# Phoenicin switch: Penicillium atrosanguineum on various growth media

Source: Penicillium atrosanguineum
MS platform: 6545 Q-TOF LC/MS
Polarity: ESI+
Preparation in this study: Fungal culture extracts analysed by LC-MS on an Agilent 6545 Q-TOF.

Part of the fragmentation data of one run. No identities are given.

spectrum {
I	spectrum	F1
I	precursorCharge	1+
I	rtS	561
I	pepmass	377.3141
69.0685,100%
83.0829,16%
95.0837,12%
96.0873,10%
125.0553,20%
125.1330,37%
183.1187,60%
224.1715,8%
245.2231,24%
251.1801,41%
252.1855,28%
253.1887,22%
253.8436,4%
307.2466,26%
}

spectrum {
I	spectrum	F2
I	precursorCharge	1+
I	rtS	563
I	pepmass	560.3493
69.0689,5%
81.0692,7%
83.0847,9%
88.0387,6%
95.0838,4%
102.0904,8%
107.0843,4%
125.1292,5%
134.0452,42%
171.0760,5%
175.1097,4%
187.1117,4%
239.1743,4%
241.1862,4%
267.1748,5%
269.1901,4%
285.1813,6%
285.2592,5%
305.2233,6%
377.3148,6%
381.3170,10%
383.2929,9%
391.2986,4%
393.3126,19%
394.3131,5%
399.3266,5%
401.3025,12%
409.3097,23%
410.3189,5%
427.3195,71%
481.6593,6%
482.3273,7%
514.3260,4%
516.3289,4%
542.3420,19%
560.3562,100%
}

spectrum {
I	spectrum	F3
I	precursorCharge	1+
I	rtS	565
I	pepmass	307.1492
175.0393,17%
187.0406,5%
201.0531,6%
271.1326,16%
289.1433,100%
}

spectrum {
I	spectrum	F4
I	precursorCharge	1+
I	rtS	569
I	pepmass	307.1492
161.1341,4%
165.0138,5%
175.0385,14%
183.1146,4%
187.0403,9%
189.0549,7%
203.1416,5%
215.0710,3%
247.1322,5%
261.1524,3%
271.1320,24%
289.1429,100%
290.1440,4%
}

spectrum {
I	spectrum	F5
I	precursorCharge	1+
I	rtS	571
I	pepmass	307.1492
173.0926,4%
175.0365,17%
187.0734,3%
201.0493,6%
205.0499,4%
271.1324,16%
289.1427,100%
290.1478,4%
}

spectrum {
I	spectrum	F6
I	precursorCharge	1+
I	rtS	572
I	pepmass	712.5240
238.2164,3%
259.2427,5%
276.2672,5%
496.4408,4%
514.4567,12%
532.4719,53%
533.4764,5%
550.4848,3%
694.5237,100%
695.5274,8%
712.5311,5%
}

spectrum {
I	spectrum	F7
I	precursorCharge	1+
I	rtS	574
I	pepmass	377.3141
69.0686,100%
83.0833,17%
93.0687,4%
157.1010,26%
159.1149,32%
171.1154,13%
209.1302,23%
237.1136,38%
238.1628,30%
251.1812,25%
253.1935,36%
377.3190,36%
}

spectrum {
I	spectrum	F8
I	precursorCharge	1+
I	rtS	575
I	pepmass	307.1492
175.0381,15%
187.0401,7%
189.0548,8%
191.0354,3%
219.0648,4%
271.1304,16%
289.1428,100%
290.1439,3%
}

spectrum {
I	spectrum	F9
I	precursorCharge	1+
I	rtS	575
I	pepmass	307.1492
55.0528,70%
57.0703,14%
79.0529,17%
91.0529,35%
94.0750,11%
103.0532,22%
105.0668,21%
109.0996,16%
115.0514,15%
116.0620,14%
117.0683,18%
119.0500,13%
121.0641,8%
131.0462,17%
133.0635,28%
135.0446,17%
145.0682,11%
148.0533,12%
152.9051,17%
158.0686,7%
159.0436,25%
159.0786,12%
162.0300,17%
163.0389,58%
171.0431,25%
173.0205,10%
173.0559,30%
173.0968,7%
175.0388,100%
177.0921,16%
187.0402,17%
187.1111,10%
191.0362,43%
201.0500,18%
205.0520,14%
289.1438,13%
}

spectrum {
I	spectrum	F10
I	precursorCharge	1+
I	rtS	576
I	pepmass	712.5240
235.2070,7%
238.2165,3%
252.2275,9%
260.2405,7%
262.2541,21%
270.2455,7%
275.2686,5%
276.2728,6%
280.2684,4%
282.2798,5%
294.2440,5%
300.2915,12%
374.3000,5%
442.3120,4%
468.4570,9%
496.4491,27%
498.4532,5%
502.4658,9%
514.4602,90%
515.4559,4%
516.4808,5%
532.4700,96%
533.4733,17%
597.4681,4%
676.5208,4%
694.4189,4%
694.5243,100%
695.5322,5%
}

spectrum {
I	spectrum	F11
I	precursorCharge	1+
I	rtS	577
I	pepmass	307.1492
55.0521,5%
175.0399,13%
271.1314,4%
289.1421,100%
307.1531,64%
}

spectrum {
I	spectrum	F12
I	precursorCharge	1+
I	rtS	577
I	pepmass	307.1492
55.0521,4%
133.0639,4%
163.0390,3%
175.0394,28%
200.0838,4%
201.0494,4%
271.1288,13%
289.1429,100%
}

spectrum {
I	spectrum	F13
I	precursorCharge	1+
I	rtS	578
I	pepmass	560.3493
69.0684,56%
102.0903,31%
125.1359,9%
134.0436,53%
134.1186,3%
145.1011,6%
147.0816,7%
147.1152,18%
181.1180,12%
187.1112,5%
193.1587,4%
205.1616,9%
209.1353,3%
229.1608,5%
237.1617,3%
243.1329,15%
255.2053,22%
258.1678,11%
275.1765,6%
285.1812,7%
287.1958,11%
303.1856,6%
381.3130,9%
391.2985,5%
393.3126,21%
399.3150,5%
401.3031,41%
409.3074,32%
410.3114,14%
427.3170,40%
428.8156,3%
488.3268,3%
500.3354,6%
528.3726,9%
542.3428,12%
560.3558,100%
}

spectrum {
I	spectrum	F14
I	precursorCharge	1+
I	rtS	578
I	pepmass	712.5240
235.2012,9%
256.2173,10%
406.3236,5%
516.4758,11%
532.4684,54%
533.4612,4%
550.4783,12%
550.8756,5%
612.3256,4%
693.5714,3%
694.5215,100%
695.5201,12%
}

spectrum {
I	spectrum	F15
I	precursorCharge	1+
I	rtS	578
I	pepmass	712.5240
238.2162,5%
262.2510,30%
263.2347,9%
264.2619,10%
280.2625,20%
334.2738,5%
468.4542,15%
484.4470,6%
496.4407,9%
502.4650,10%
514.4603,39%
515.4631,10%
516.4758,13%
532.4757,100%
533.4665,6%
544.2883,6%
694.5208,71%
694.7369,3%
}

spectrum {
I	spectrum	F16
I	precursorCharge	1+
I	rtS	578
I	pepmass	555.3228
256.0750,4%
323.2272,3%
379.1890,2%
397.1936,16%
470.3112,1%
509.3238,41%
509.6806,1%
509.7210,2%
555.3302,100%
}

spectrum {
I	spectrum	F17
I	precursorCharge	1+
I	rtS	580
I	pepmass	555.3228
225.0881,1%
241.0844,1%
283.0993,3%
296.1287,2%
397.1996,15%
509.3240,36%
509.8687,1%
510.3292,5%
537.3167,2%
555.3307,100%
}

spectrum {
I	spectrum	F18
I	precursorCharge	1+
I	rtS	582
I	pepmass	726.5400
252.2326,13%
259.2399,11%
276.2672,19%
277.2516,3%
294.2773,4%
308.2596,4%
366.2987,12%
482.4708,4%
510.4648,32%
516.4800,4%
528.4755,60%
529.4789,3%
530.4930,8%
546.4877,95%
547.4882,6%
708.5402,100%
709.5447,4%
}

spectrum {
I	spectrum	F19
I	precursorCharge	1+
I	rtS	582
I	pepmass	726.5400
81.0696,3%
252.2304,12%
259.2411,9%
276.2680,22%
277.2521,5%
348.2896,4%
366.2988,11%
510.4654,30%
528.4762,53%
530.4930,8%
546.4872,86%
547.4896,4%
708.5410,100%
709.5402,5%
}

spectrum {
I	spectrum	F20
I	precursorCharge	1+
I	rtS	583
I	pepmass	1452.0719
528.4685,4%
546.4822,7%
564.4938,5%
708.5397,27%
709.5538,5%
726.5489,100%
727.5552,8%
1452.0919,20%
}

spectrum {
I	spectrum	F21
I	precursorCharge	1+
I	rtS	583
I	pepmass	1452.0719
546.4870,25%
547.4827,3%
564.4977,15%
708.5403,100%
709.5427,8%
726.5494,86%
727.5505,4%
}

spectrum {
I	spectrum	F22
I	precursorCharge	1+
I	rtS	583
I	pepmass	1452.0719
252.2332,7%
366.2990,4%
510.4620,5%
528.4741,16%
546.4889,45%
547.4861,3%
564.4918,4%
708.5402,100%
709.5388,5%
}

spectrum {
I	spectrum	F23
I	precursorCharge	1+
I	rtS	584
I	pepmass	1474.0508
748.5289,100%
749.0995,3%
749.2501,4%
749.5244,11%
783.4914,3%
}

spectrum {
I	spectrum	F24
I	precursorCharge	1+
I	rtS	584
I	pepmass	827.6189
60.0440,42%
102.0910,100%
103.0927,13%
259.2358,12%
546.4841,33%
564.4956,9%
675.4418,14%
708.5364,49%
722.7535,4%
726.5495,41%
740.5248,8%
827.6147,18%
}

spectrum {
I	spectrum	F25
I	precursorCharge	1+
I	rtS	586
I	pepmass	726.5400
252.2318,19%
259.2414,11%
270.2422,3%
276.2679,23%
277.2523,4%
277.2729,4%
308.2563,5%
366.2974,14%
482.4715,6%
510.4669,31%
511.4698,4%
528.4763,60%
529.4800,4%
530.4890,8%
546.4866,99%
547.4899,6%
708.5397,100%
709.5371,6%
}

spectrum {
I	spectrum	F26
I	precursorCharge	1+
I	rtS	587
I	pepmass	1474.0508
748.5325,100%
748.8068,3%
1465.1737,3%
}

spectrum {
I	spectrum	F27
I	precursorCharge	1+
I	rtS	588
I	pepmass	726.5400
252.2315,15%
259.2413,12%
276.2677,29%
294.2767,12%
348.2892,10%
366.2994,19%
498.4594,4%
510.4668,32%
516.4786,5%
528.4758,65%
529.4799,4%
530.4895,11%
546.4875,99%
547.4857,7%
690.5361,3%
708.5392,100%
709.5445,4%
}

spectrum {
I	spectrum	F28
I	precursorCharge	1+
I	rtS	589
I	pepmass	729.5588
56.0516,7%
82.0652,3%
98.1067,3%
106.0738,8%
145.0476,7%
259.2413,24%
260.2454,6%
270.1718,4%
273.2549,8%
276.2652,16%
277.2463,6%
310.2740,3%
311.2755,5%
352.3149,5%
368.3146,8%
369.3160,13%
474.3152,4%
530.4927,12%
531.4907,43%
531.7949,4%
532.5231,4%
533.5135,13%
533.8133,4%
548.4172,3%
548.5018,29%
549.5048,76%
709.5431,3%
711.5580,100%
712.0621,4%
}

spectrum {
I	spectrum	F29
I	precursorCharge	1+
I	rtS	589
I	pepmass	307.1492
175.0392,19%
187.0380,11%
189.0549,8%
201.0923,3%
271.1319,20%
289.1436,100%
}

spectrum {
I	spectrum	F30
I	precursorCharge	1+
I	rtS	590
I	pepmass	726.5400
121.0987,6%
215.1664,3%
252.2292,16%
259.2460,7%
276.2667,32%
277.2483,7%
294.2796,3%
308.2562,7%
348.2883,15%
349.2936,3%
366.2927,8%
456.3260,4%
510.4668,20%
528.4802,40%
529.4699,4%
530.4877,10%
546.4868,82%
547.4894,13%
564.4903,4%
690.5269,9%
708.5364,100%
709.5413,14%
}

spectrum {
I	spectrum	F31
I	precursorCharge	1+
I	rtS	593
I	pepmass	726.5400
252.2321,54%
274.2491,22%
276.2696,23%
366.2927,14%
482.4777,8%
498.4610,15%
510.4620,26%
511.9234,3%
516.4844,11%
528.4722,34%
530.4966,13%
546.4883,56%
585.4903,33%
586.4940,7%
708.5371,100%
720.5073,7%
}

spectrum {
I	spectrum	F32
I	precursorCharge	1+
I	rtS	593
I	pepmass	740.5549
524.4791,5%
542.4857,8%
560.5044,47%
561.5001,5%
578.5106,11%
722.5552,100%
723.5607,6%
}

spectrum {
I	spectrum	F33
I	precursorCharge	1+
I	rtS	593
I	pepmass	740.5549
72.0437,3%
217.1936,3%
259.2408,11%
266.2441,9%
276.2676,11%
277.2482,9%
294.2794,9%
324.2578,3%
346.3117,4%
350.3055,5%
362.3077,10%
380.3141,18%
524.4821,26%
530.4954,8%
542.4931,56%
544.5023,5%
560.5016,74%
561.5090,9%
722.5558,100%
723.5563,9%
}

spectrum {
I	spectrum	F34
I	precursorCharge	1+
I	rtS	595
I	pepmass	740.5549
60.0451,4%
161.1338,6%
259.2415,14%
266.2474,8%
276.2720,6%
277.2502,4%
284.2569,6%
308.2504,5%
322.2708,8%
355.2575,4%
362.3015,4%
380.3111,20%
408.7029,7%
449.2950,4%
496.4796,4%
512.4805,6%
524.4814,38%
530.4973,10%
542.4921,45%
543.4948,6%
560.5041,67%
560.5552,6%
561.4968,6%
599.4967,4%
722.5544,100%
723.5591,5%
}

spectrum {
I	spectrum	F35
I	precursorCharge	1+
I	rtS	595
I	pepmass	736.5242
96.0805,7%
219.2145,5%
221.2262,3%
243.1387,13%
247.2463,4%
252.2330,7%
253.2329,4%
259.2411,14%
276.2686,42%
290.2505,2%
308.2563,24%
348.7671,2%
366.2974,17%
366.7891,6%
409.3116,4%
418.3885,4%
441.4401,7%
482.4675,16%
488.4805,6%
510.4686,18%
516.4825,3%
528.4735,43%
529.4784,6%
530.4869,12%
530.8551,2%
546.4885,35%
556.3413,5%
556.4750,4%
574.4832,4%
736.5336,100%
}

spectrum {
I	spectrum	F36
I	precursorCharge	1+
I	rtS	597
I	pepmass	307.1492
193.0487,4%
271.1322,12%
289.1442,100%
307.1534,55%
}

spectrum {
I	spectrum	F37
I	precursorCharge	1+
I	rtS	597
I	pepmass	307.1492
83.0842,3%
175.0374,18%
187.0373,3%
205.0525,4%
271.1337,13%
289.1433,100%
}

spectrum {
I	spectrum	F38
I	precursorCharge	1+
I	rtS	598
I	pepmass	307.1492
175.0384,19%
187.0390,17%
193.0443,5%
201.0520,5%
205.0476,5%
271.1331,16%
289.1428,100%
290.1438,3%
}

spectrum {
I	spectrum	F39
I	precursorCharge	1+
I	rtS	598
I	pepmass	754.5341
252.2325,5%
528.4751,8%
546.4880,16%
568.0672,3%
708.5389,11%
736.5338,100%
737.5388,8%
}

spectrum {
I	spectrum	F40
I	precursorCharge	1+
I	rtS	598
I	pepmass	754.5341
56.0488,13%
69.0679,5%
71.0845,4%
108.0804,4%
125.1285,4%
247.2410,8%
252.2327,15%
259.2418,15%
276.2674,21%
277.2502,17%
335.9071,6%
342.3034,5%
348.2900,3%
366.2923,9%
482.4720,4%
510.4637,29%
528.4772,42%
530.4922,8%
546.4869,47%
556.5057,6%
708.5426,3%
718.5317,4%
736.3268,4%
736.5327,100%
737.5421,4%
}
